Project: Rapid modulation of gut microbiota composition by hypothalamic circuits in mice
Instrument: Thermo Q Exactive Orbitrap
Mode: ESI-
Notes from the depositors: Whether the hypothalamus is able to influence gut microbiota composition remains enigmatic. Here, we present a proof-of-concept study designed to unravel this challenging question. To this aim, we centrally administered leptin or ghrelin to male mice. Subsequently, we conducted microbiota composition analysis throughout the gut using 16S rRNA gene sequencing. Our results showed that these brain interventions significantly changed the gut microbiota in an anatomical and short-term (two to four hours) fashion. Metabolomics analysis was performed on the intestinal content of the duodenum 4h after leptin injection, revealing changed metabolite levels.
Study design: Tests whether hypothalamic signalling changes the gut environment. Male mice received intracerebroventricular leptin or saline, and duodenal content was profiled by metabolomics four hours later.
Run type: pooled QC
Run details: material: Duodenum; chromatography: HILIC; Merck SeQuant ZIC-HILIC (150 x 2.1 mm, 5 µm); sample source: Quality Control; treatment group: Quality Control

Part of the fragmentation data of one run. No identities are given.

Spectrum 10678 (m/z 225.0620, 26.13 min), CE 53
[61.988] 0.95; [78.088] 0.25; [83.889] 0.24; [87.926] 0.62; [91.990] 0.42; [104.929] 1.00

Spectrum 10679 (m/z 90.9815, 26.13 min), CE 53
[59.850] 0.73; [60.844] 1.00; [61.258] 0.85; [66.812] 0.84; [72.271] 0.90; [74.995] 0.89

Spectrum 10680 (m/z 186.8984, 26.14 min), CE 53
[50.057] 0.04; [61.988] 1.00; [122.896] 0.37; [186.899] 0.09

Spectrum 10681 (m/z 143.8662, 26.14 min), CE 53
[50.833] 0.37; [54.245] 0.34; [57.830] 0.37; [58.443] 0.35; [91.992] 1.00; [121.765] 0.38

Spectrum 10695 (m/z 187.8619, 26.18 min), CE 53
[61.988] 1.00; [141.869] 0.62; [159.880] 0.41; [187.862] 0.07

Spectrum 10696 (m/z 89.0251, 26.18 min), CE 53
[52.472] 0.02; [62.296] 0.03; [71.014] 0.04; [82.185] 0.03; [89.025] 1.00

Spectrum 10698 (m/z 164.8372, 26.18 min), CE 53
[60.061] 0.06; [61.988] 0.07; [78.960] 0.09; [91.991] 0.10; [97.118] 0.08; [164.837] 1.00

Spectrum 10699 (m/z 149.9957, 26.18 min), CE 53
[91.991] 1.00; [117.107] 0.69; [142.943] 0.66; [149.996] 0.95

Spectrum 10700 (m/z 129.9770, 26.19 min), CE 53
[53.626] 0.02; [58.195] 0.02; [61.988] 1.00; [79.497] 0.03; [91.992] 0.03

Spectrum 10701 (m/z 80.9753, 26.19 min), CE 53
[53.773] 0.87; [69.793] 1.00

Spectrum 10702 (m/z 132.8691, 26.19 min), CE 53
[51.709] 0.10; [55.202] 0.11; [68.996] 0.85; [71.014] 0.14; [72.448] 0.13; [83.234] 0.12; [95.823] 0.13; [132.869] 1.00

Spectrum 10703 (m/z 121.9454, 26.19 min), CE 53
[51.034] 0.05; [61.988] 1.00; [88.041] 0.07; [94.031] 0.08

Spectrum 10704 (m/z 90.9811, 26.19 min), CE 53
[51.194] 0.65; [51.935] 0.66; [68.875] 0.91; [70.259] 1.00; [71.525] 0.82

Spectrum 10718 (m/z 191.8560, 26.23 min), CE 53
[50.930] 0.04; [61.988] 1.00; [62.093] 0.04; [64.916] 0.03; [75.072] 0.05; [81.053] 0.04; [91.990] 0.06; [133.008] 0.05; [145.864] 0.58; [163.874] 0.36

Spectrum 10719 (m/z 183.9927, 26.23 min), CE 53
[57.976] 0.10; [68.996] 1.00; [69.999] 0.42; [91.993] 0.06; [95.867] 0.05; [112.987] 0.06; [113.990] 0.12; [181.990] 0.06

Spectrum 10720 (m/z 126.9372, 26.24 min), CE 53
[59.999] 0.12; [82.946] 1.00; [91.993] 0.16

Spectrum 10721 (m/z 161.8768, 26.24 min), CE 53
[59.399] 0.13; [65.601] 0.13; [91.989] 0.20; [143.866] 1.00; [161.877] 0.63

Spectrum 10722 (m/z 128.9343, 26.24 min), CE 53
[55.429] 0.14; [61.260] 0.12; [74.110] 0.14; [78.595] 0.14; [83.124] 0.15; [84.944] 1.00; [91.990] 0.25; [114.185] 0.14

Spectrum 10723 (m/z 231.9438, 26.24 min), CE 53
[61.988] 1.00; [99.927] 0.09; [132.843] 0.04; [146.967] 0.08

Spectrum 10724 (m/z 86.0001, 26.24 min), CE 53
[50.946] 0.13; [51.030] 0.12; [52.907] 0.12; [86.000] 1.00

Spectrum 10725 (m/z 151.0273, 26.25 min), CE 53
[91.991] 0.88; [105.023] 0.44; [108.022] 0.62; [151.028] 1.00

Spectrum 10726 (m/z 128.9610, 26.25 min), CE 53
[51.189] 0.20; [62.190] 0.21; [64.759] 0.23; [72.574] 0.20; [81.265] 0.23; [81.740] 0.27; [84.944] 1.00; [86.831] 0.22; [114.738] 0.25; [115.444] 0.27; [116.494] 0.28; [119.807] 0.25; [120.224] 0.30; [126.900] 0.24

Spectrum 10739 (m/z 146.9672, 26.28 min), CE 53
[61.988] 1.00

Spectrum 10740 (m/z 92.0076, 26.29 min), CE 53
[54.052] 0.85; [67.371] 1.00

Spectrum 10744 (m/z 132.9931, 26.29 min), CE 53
[63.028] 0.12; [68.996] 1.00; [72.955] 0.16; [91.990] 0.14; [102.891] 0.12; [112.987] 0.20; [115.005] 0.17

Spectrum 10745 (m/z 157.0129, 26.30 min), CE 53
[52.987] 0.43; [58.865] 0.42; [59.757] 0.53; [81.824] 0.45; [89.025] 1.00; [91.992] 0.79; [129.538] 0.43

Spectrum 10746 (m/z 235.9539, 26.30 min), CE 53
[57.250] 0.06; [61.988] 1.00; [63.242] 0.06; [65.133] 0.08; [170.267] 0.07

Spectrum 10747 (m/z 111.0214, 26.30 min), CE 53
[54.450] 0.62; [57.297] 0.66; [57.323] 0.66; [59.638] 0.65; [62.767] 0.63; [78.959] 1.00; [84.279] 0.66; [90.989] 0.62; [92.993] 0.69; [93.677] 0.68

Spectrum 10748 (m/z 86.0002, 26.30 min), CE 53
[56.591] 1.00; [58.016] 0.83; [61.004] 0.93; [64.449] 0.98; [75.892] 0.89; [80.822] 0.93

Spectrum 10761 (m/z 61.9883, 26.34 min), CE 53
[61.988] 1.00

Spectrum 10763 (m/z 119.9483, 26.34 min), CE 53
[61.988] 1.00; [91.990] 0.03; [105.062] 0.02; [107.949] 0.03

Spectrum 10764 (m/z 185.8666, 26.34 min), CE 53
[57.976] 0.13; [61.988] 1.00; [72.004] 0.07; [101.137] 0.07; [105.903] 0.08; [139.874] 0.85; [157.885] 0.49; [183.140] 0.07

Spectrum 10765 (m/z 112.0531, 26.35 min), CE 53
[54.159] 0.10; [54.470] 0.09; [59.170] 0.10; [60.383] 0.10; [63.530] 0.11; [72.965] 0.10; [91.990] 0.16; [112.053] 1.00

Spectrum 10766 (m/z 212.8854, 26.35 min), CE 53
[52.911] 0.07; [57.991] 0.07; [61.988] 0.78; [91.990] 0.19; [91.995] 0.10; [120.900] 1.00; [184.903] 0.21

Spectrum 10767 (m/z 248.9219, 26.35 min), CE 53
[58.562] 0.20; [61.988] 0.29; [72.577] 0.23; [91.522] 0.26; [92.921] 0.27; [94.407] 0.25; [95.321] 0.23; [99.927] 1.00; [119.797] 0.25; [160.716] 0.28

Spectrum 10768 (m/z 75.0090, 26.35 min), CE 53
[51.595] 0.10; [70.161] 0.10; [75.009] 1.00

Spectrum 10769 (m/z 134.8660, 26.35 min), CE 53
[51.071] 0.07; [65.014] 0.47; [66.010] 0.20; [89.025] 0.12; [91.993] 0.11; [92.026] 1.00; [101.873] 0.09; [120.994] 0.09; [134.867] 0.85

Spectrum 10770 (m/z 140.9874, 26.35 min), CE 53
[52.647] 0.59; [52.794] 0.72; [63.630] 0.68; [91.990] 1.00; [93.705] 0.69; [100.881] 0.67

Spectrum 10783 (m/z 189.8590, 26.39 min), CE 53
[61.988] 1.00; [143.867] 0.67; [161.877] 0.44; [189.859] 0.06

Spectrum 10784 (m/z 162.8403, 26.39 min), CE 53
[52.983] 0.02; [61.988] 0.21; [71.038] 0.02; [100.078] 0.02; [162.840] 1.00

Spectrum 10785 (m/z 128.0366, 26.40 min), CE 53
[52.772] 0.06; [84.419] 0.06; [128.037] 1.00

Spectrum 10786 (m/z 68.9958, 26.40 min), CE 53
[52.421] 0.96; [55.546] 1.00

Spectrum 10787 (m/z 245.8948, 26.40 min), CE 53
[61.988] 1.00

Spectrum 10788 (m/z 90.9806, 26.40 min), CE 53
[53.190] 0.69; [54.562] 0.82; [56.662] 0.87; [57.679] 0.75; [58.668] 0.82; [62.375] 0.82; [63.163] 1.00; [65.899] 0.86; [83.101] 0.86

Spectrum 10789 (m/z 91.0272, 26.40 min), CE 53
[51.192] 0.88; [68.713] 1.00; [70.996] 0.95; [73.994] 0.92; [79.414] 1.00; [80.450] 0.91; [84.436] 0.89

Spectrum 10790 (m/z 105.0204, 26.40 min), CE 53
[53.726] 0.30; [56.404] 0.34; [58.194] 0.30; [59.014] 1.00; [60.557] 0.26; [68.312] 0.30; [91.989] 0.44

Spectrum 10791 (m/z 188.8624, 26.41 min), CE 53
[52.958] 0.06; [60.999] 0.07; [61.988] 1.00; [72.053] 0.06; [84.026] 0.07; [124.893] 0.27; [142.870] 0.18; [151.943] 0.08; [160.880] 0.10

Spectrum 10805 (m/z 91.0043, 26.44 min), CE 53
[88.649] 1.00

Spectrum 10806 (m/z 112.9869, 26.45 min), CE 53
[68.996] 1.00; [112.987] 0.03

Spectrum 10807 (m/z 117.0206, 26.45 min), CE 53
[53.579] 0.12; [57.160] 0.12; [68.272] 0.14; [73.030] 1.00; [99.927] 0.32; [117.021] 0.16

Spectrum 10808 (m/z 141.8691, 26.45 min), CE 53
[55.088] 0.54; [55.620] 0.61; [59.667] 0.59; [70.229] 0.67; [91.990] 1.00; [100.992] 0.55

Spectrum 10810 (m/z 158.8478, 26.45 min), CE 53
[58.004] 0.30; [68.996] 0.50; [91.990] 0.40; [98.064] 0.36; [158.848] 1.00

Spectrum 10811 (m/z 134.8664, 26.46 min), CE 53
[51.903] 0.06; [65.015] 0.41; [66.010] 0.14; [89.025] 0.14; [92.026] 1.00; [134.867] 0.88

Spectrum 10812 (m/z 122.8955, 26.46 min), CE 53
[56.874] 0.48; [61.023] 0.47; [91.993] 1.00

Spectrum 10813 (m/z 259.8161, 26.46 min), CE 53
[61.751] 0.46; [65.765] 0.42; [82.130] 0.45; [91.988] 0.90; [91.994] 1.00; [94.334] 0.48; [106.577] 0.47; [121.491] 0.57; [149.499] 0.50; [186.875] 0.63

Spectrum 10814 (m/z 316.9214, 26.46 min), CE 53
[61.988] 1.00; [91.990] 0.27; [113.854] 0.11; [195.054] 0.12; [276.911] 0.10

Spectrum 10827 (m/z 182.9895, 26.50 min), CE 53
[68.996] 1.00; [112.987] 0.26

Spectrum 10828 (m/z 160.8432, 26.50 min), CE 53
[54.540] 0.02; [79.341] 0.02; [79.509] 0.02; [120.216] 0.02; [145.025] 0.02; [160.843] 1.00

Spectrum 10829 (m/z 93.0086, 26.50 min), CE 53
[65.014] 1.00; [80.103] 0.58; [93.011] 0.76

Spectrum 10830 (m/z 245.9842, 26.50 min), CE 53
[61.988] 1.00

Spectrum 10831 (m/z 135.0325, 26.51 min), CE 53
[57.996] 0.05; [65.015] 0.45; [66.010] 0.18; [89.025] 0.12; [92.026] 1.00; [135.033] 0.54

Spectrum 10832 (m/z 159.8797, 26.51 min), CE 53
[61.988] 0.53; [76.961] 0.10; [91.991] 0.24; [93.126] 0.09; [141.869] 1.00; [159.880] 0.87

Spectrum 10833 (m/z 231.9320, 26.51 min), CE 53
[53.065] 0.04; [61.988] 1.00; [87.101] 0.05; [91.989] 0.06; [91.994] 0.08; [99.927] 0.11; [113.919] 0.04; [134.950] 0.04

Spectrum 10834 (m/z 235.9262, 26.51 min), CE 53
[50.941] 0.07; [61.988] 1.00; [91.990] 0.13; [173.223] 0.10

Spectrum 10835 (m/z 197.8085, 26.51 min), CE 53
[61.988] 1.00; [91.990] 0.11; [162.841] 0.25; [179.861] 0.10

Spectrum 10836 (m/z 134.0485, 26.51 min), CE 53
[71.087] 0.21; [91.993] 0.31; [107.038] 0.35; [112.057] 0.24; [134.049] 1.00

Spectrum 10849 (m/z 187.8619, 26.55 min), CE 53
[61.988] 1.00; [141.869] 0.61; [159.880] 0.42; [187.862] 0.06

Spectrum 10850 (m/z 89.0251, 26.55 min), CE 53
[51.881] 0.02; [54.200] 0.02; [71.014] 0.03; [78.414] 0.02; [80.685] 0.03; [89.025] 1.00

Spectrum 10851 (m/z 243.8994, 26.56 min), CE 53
[61.988] 1.00; [89.927] 0.04; [91.990] 0.05; [103.922] 0.03; [142.170] 0.03; [215.957] 0.03; [243.902] 0.05

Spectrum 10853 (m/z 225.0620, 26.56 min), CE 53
[53.892] 0.31; [61.988] 0.88; [87.926] 0.90; [88.993] 0.34; [91.864] 0.37; [104.929] 1.00; [135.144] 0.35; [160.912] 0.32

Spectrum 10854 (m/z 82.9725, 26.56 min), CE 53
[77.725] 1.00

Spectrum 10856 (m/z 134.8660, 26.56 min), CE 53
[65.015] 0.47; [66.010] 0.09; [89.026] 0.17; [91.991] 0.13; [92.026] 1.00; [134.867] 0.80

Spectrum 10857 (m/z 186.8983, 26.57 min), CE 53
[61.988] 1.00; [63.059] 0.04; [75.922] 0.04; [122.896] 0.46

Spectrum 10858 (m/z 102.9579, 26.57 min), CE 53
[54.561] 0.86; [56.530] 1.00; [59.014] 0.94; [59.741] 0.82; [69.977] 0.88
